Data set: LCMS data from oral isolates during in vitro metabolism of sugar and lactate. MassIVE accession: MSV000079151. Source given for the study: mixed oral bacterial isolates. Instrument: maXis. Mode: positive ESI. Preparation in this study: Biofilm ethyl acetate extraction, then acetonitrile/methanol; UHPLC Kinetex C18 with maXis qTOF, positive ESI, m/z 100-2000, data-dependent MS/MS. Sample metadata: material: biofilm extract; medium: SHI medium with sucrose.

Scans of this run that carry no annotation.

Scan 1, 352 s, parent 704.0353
206.963:13 277.003:10 309.003:14 485.065:12 516.218:10 534.975:14 644.011:100 645.008:38 646.015:13 678.932:10

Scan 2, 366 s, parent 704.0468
194.885:11 244.863:10 400.663:10 451.044:11 547.792:14 561.654:9 599.108:9 644.014:100 645.016:11 653.439:15

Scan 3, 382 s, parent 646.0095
175.993:9 212.887:8 248.043:8 360.014:8 474.982:8 570.707:8 580.651:8 610.965:11 644.009:100 644.119:12

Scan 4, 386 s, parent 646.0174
280.844:7 406.806:6 415.010:10 418.992:7 437.785:6 438.197:6 457.709:8 542.593:6 548.922:7 644.008:100

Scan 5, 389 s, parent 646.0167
240.953:6 317.191:10 347.127:8 430.764:8 442.720:6 596.018:9 603.095:9 637.816:6 642.504:11 644.008:100

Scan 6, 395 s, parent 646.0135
233.073:8 268.263:11 301.098:9 373.006:8 444.168:8 558.094:10 584.072:8 643.578:8 643.875:10 644.011:100

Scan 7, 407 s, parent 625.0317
331.952:5 393.968:7 413.977:6 455.982:6 457.977:5 475.995:6 477.989:9 540.004:11 622.028:100 623.031:35

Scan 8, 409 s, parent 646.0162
164.923:7 182.954:7 348.109:8 427.864:8 531.651:9 569.843:11 621.005:7 638.921:7 644.009:100 646.013:7

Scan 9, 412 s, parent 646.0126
254.077:8 266.776:7 333.170:10 341.843:9 388.991:11 416.716:8 494.749:8 558.732:8 643.930:10 644.010:100

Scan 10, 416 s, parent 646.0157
97.061:10 308.807:9 402.771:9 496.754:10 565.117:11 566.096:11 593.284:11 602.860:12 643.809:11 644.008:100

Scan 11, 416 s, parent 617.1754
206.971:59 329.184:54 351.951:67 371.978:53 393.960:67 455.987:57 540.004:71 557.169:100 558.017:68 579.962:57

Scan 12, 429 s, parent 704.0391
236.047:9 260.008:15 338.182:9 381.337:12 471.113:13 550.740:10 643.747:10 644.006:100 644.107:11 645.013:11

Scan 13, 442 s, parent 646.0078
253.077:11 311.155:8 452.739:11 523.915:11 546.675:9 547.964:9 601.085:8 643.577:8 644.010:100 646.002:11

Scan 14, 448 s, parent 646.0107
197.000:10 309.793:11 320.760:9 399.757:14 415.132:11 448.995:10 455.755:9 532.303:10 567.904:14 644.008:100

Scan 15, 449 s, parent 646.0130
152.998:7 164.916:9 393.833:10 403.022:7 510.997:10 558.987:10 585.067:7 588.905:10 643.946:7 644.011:100

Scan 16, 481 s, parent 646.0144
295.013:10 407.766:9 447.972:9 469.010:12 471.264:10 486.892:9 504.613:11 511.361:9 518.198:9 644.009:100

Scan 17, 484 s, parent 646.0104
125.028:14 314.979:13 386.799:16 386.975:18 511.244:11 570.000:12 606.585:14 626.775:14 644.006:100 644.339:11

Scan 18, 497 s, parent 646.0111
113.001:11 251.114:11 351.876:12 400.651:16 485.279:10 550.792:9 584.019:10 600.033:9 603.866:11 644.010:100

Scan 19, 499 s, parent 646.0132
100.991:10 192.817:10 211.023:13 435.928:9 439.226:10 440.460:13 608.854:10 644.007:100 644.080:9 644.159:11

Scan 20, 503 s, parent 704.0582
175.027:14 184.071:19 197.005:17 355.068:14 396.939:17 453.056:14 501.741:14 644.007:100 644.059:16 645.006:16

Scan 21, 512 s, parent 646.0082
229.057:11 432.821:10 547.558:9 552.355:9 560.726:10 608.687:10 609.173:10 624.999:10 642.216:14 644.009:100

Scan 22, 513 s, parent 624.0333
331.953:4 393.969:10 415.974:4 475.992:7 477.990:9 540.007:11 622.028:100

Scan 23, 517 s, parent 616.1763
152.070:9 495.147:9 498.149:10 555.165:13 557.167:38 558.161:30 560.204:10 612.912:9 614.183:15 616.175:100

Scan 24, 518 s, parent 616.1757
120.001:10 203.061:11 289.163:11 437.062:12 468.132:11 498.143:11 543.306:13 557.162:51 558.170:32 616.175:100

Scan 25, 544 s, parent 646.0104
233.747:9 263.172:13 277.185:12 295.033:14 347.972:11 563.035:11 587.218:13 589.677:10 596.818:10 644.009:100

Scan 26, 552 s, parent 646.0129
225.014:14 242.118:13 324.147:14 390.793:14 481.783:12 578.981:12 613.159:12 626.073:12 629.071:13 644.009:100

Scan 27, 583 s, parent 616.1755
136.064:15 288.920:14 371.131:14 408.866:14 498.141:14 557.159:100 558.168:36 559.157:15 614.175:16 616.175:77

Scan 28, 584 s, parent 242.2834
115.075:11 115.957:11 135.981:9 163.146:12 164.161:9 199.117:9 202.973:10 220.926:11 240.007:10 242.283:100

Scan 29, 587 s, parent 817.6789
184.071:100 185.071:16 200.005:11 371.833:10 435.020:8 634.597:8 715.870:11 764.889:8 783.201:8 817.676:21

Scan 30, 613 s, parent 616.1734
225.028:15 241.089:14 417.756:15 499.155:14 557.160:32 558.160:34 572.299:15 574.527:14 614.170:22 616.177:100
